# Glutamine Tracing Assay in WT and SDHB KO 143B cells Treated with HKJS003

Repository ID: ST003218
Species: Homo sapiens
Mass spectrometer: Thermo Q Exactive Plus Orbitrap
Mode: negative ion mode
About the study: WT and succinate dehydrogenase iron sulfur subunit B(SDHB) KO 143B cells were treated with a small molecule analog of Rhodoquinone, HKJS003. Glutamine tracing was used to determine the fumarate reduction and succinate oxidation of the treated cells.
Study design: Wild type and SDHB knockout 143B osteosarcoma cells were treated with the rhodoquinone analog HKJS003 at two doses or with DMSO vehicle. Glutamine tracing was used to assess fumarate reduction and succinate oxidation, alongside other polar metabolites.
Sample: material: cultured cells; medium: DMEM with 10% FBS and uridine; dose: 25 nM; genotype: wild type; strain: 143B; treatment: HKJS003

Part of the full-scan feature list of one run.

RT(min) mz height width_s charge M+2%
5.53 121.003 8.5e4 7 - -
5.53 242.068 8.4e4 10 - -
5.53 178.073 8.2e4 9 - -
5.53 170.072 8.1e4 19 - -
5.53 153.066 7.9e4 16 - -
5.53 216.052 7.8e4 9 - -
5.53 164.057 7.2e4 11 - -
5.53 190.081 7.0e4 14 - -
5.53 239.069 6.6e4 17 - -
5.53 306.111 6.1e4 4 - -
5.53 221.068 6.0e4 4 - -
5.53 308.127 5.6e4 4 - -
5.55 217.083 2.4e5 21 - -
5.55 107.037 2.4e5 6 - -
5.55 246.076 1.8e5 16 - -
5.55 268.058 9.5e4 10 - -
5.55 223.097 9.2e4 18 - -
5.55 266.090 6.6e4 16 - -
5.55 124.059 6.0e4 7 - -
5.58 223.090 2.6e5 17 - -
5.58 134.053 1.2e5 6 - -
5.58 159.102 6.4e4 9 - -
5.60 117.020 2.7e5 6 - -
5.60 196.023 1.3e5 16 - -
5.60 213.012 1.1e5 19 - -
5.60 109.003 9.7e4 14 - -
5.60 167.045 6.0e4 6 - -
5.60 153.091 6.0e4 16 - -
5.60 261.995 5.9e4 14 - -
5.62 156.030 3.8e5 17 - -
5.62 150.016 1.8e5 17 - -
5.62 255.100 1.7e5 18 - -
5.62 131.044 1.5e5 24 - -
5.62 130.081 1.2e5 7 - -
5.62 168.041 9.9e4 16 - -
5.62 238.085 9.0e4 4 - -
5.62 381.133 8.6e4 13 - -
5.62 89.020 8.2e4 14 - -
5.62 239.069 7.4e4 4 - -
5.62 169.123 7.1e4 42 - -
5.62 206.083 6.6e4 9 - -
5.62 207.052 6.4e4 6 - -
5.62 221.068 6.0e4 7 - -
5.62 247.094 5.8e4 7 - -
5.62 190.009 5.7e4 9 - -
5.65 176.056 3.2e5 19 - -
5.65 308.015 2.2e5 16 - -
5.65 219.026 2.1e5 19 - -
5.65 291.088 2.0e5 10 - -
5.65 285.074 1.4e5 12 - -
5.65 287.090 1.1e5 19 - -
5.65 302.001 1.1e5 15 - -
5.65 74.992 7.3e4 9 - -
5.65 233.974 6.0e4 7 - -
5.65 206.163 5.7e4 19 - -
5.67 129.031 3.0e5 11 - -
5.67 117.020 2.2e5 4 - -
5.67 132.041 1.5e5 17 - -
5.67 213.149 8.6e4 44 - -
5.67 287.126 8.4e4 17 - -
5.69 130.081 1.5e5 14 - -
5.69 130.092 1.4e5 20 - -
5.69 99.044 8.3e4 19 - -
5.69 76.987 6.7e4 10 - -
5.69 238.073 6.5e4 7 - -
5.69 128.039 6.2e4 6 - -
5.69 263.105 6.1e4 4 - -
5.72 235.953 1.3e5 21 - -
5.72 134.053 1.1e5 16 - -
5.72 126.904 9.6e4 17 - -
5.72 145.086 9.4e4 24 - -
5.72 130.050 6.6e4 24 - -
5.72 220.084 5.9e4 6 - -
5.72 267.074 1.2e5 14 - -
5.74 208.028 2.9e5 13 - -
5.74 130.094 1.2e5 16 - -
5.74 110.975 9.4e4 47 - -
5.74 238.128 8.2e4 23 - -
5.74 103.998 8.1e4 17 - -
5.74 159.102 6.7e4 10 - -
5.74 97.028 6.2e4 9 - -
5.75 305.083 1.3e5 10 - -
5.77 194.905 2.4e5 128 - -
5.77 132.091 1.0e5 13 - -
5.77 133.065 9.8e4 42 - -
5.77 140.071 9.8e4 20 - -
5.77 208.934 7.2e4 13 - -
5.77 140.034 5.8e4 9 - -
5.77 283.068 5.6e4 13 - -
5.79 322.009 3.3e5 13 - -
5.79 188.036 1.8e5 14 - -
5.79 299.068 6.9e4 11 - -
5.81 319.077 2.9e5 13 1 -
5.81 150.039 2.4e5 14 - -
5.81 137.986 9.9e4 24 - -
5.81 135.944 6.9e4 6 - -
5.81 360.121 5.9e4 10 - -
5.84 233.021 1.8e5 20 - -
5.84 149.040 1.2e5 13 - -
5.84 155.070 8.0e4 29 - -
5.86 187.072 1.7e5 22 - -
5.86 374.116 1.1e5 12 - -
5.86 116.049 7.4e4 11 - -
5.86 89.026 7.2e4 10 - -
5.87 225.064 3.5e5 17 - -
5.87 429.155 7.6e4 13 1 -
5.89 150.043 1.4e5 14 - -
5.89 219.088 1.4e5 51 - -
5.89 265.057 1.2e5 16 - -
5.89 132.032 8.2e4 11 - -
5.89 153.091 7.9e4 19 - -
5.89 122.054 7.5e4 29 - -
5.89 139.061 7.2e4 19 - -
5.89 196.089 6.8e4 9 - -
5.89 135.011 5.7e4 11 - -
5.91 164.046 4.0e5 89 - -
5.91 200.094 3.6e5 82 - -
5.91 117.020 3.4e5 12 - -
5.91 151.050 2.8e5 92 - -
5.91 211.073 2.7e5 82 - -
5.91 191.093 2.7e5 82 - -
5.91 205.073 2.2e5 49 - -
5.91 104.024 2.0e5 13 - -
5.91 142.040 2.0e5 63 - -
5.91 218.068 1.4e5 91 - -
5.91 109.003 1.3e5 10 - -
5.91 126.019 1.2e5 45 - -
5.91 106.044 1.2e5 13 - -
5.91 164.065 1.1e5 29 - -
5.91 119.035 9.4e4 16 - -
5.91 141.020 7.7e4 17 - -
5.91 215.068 7.6e4 13 - -
5.91 137.054 7.3e4 9 - -
5.91 124.014 7.2e4 19 - -
5.91 167.045 6.3e4 12 - -
5.91 257.079 6.1e4 10 - -
5.91 175.025 5.7e4 6 - -
5.93 158.046 3.8e5 51 - -
5.93 251.105 1.6e5 13 1 5
5.93 188.094 1.6e5 52 - -
5.93 108.032 1.4e5 82 - -
5.93 267.100 1.2e5 9 - -
5.93 160.070 1.1e5 19 - -
5.93 95.060 1.0e5 95 - -
5.93 174.041 9.9e4 30 - -
5.93 121.059 9.7e4 24 - -
5.93 192.077 9.2e4 9 - -
5.93 199.081 9.0e4 22 - -
5.93 192.033 8.7e4 16 - -
5.93 121.003 8.3e4 10 - -
5.93 188.082 7.7e4 30 - -
5.93 180.041 7.6e4 9 - -
5.93 195.067 7.4e4 7 - -
5.93 216.052 7.0e4 10 - -
5.93 226.068 6.3e4 11 - -
5.96 107.037 2.7e5 6 - -
5.96 176.002 1.5e5 14 - -
5.96 158.054 1.4e5 38 - -
5.96 118.004 1.3e5 48 - -
5.96 212.057 1.1e5 12 - -
5.96 124.990 1.1e5 12 - -
5.96 72.992 1.0e5 56 - -
5.96 106.048 8.5e4 13 - -
5.96 206.068 8.5e4 6 - -
5.96 176.065 7.6e4 19 - -
5.96 164.057 7.4e4 7 - -
5.96 242.068 7.0e4 13 - -
5.96 152.082 7.0e4 30 - -
5.96 73.016 6.3e4 17 - -
5.96 317.079 6.1e4 10 - -
5.96 131.060 5.7e4 10 - -
5.98 147.042 1.4e5 17 - -
5.98 207.088 1.1e5 36 - -
5.98 147.055 1.1e5 39 - -
5.98 168.041 9.1e4 9 - -
5.98 84.044 9.0e4 19 - -
5.98 106.043 8.9e4 14 - -
5.98 112.003 8.0e4 22 - -
5.98 168.027 7.8e4 12 - -
5.98 153.066 6.9e4 38 - -
5.98 176.093 6.9e4 9 - -
5.98 127.039 6.4e4 9 - -
5.98 140.034 6.0e4 10 - -
6.01 74.023 4.1e5 88 - -
6.01 116.034 3.9e5 19 - -
6.01 134.071 3.7e5 89 - -
6.01 100.039 2.6e5 167 - -
6.01 93.045 2.4e5 20 - -
6.01 98.035 2.2e5 154 - -
6.01 231.023 2.0e5 14 - -
6.01 76.987 1.4e5 17 - -
6.01 189.089 7.6e4 19 - -
6.01 258.921 7.4e4 59 - -
6.01 107.060 7.0e4 9 - -
6.01 139.014 6.6e4 19 - -
6.01 99.008 6.2e4 7 - -
6.01 276.100 6.1e4 4 - -
6.01 256.095 6.1e4 9 - -
6.03 167.034 1.6e5 14 - -
6.03 104.034 7.2e4 12 - -
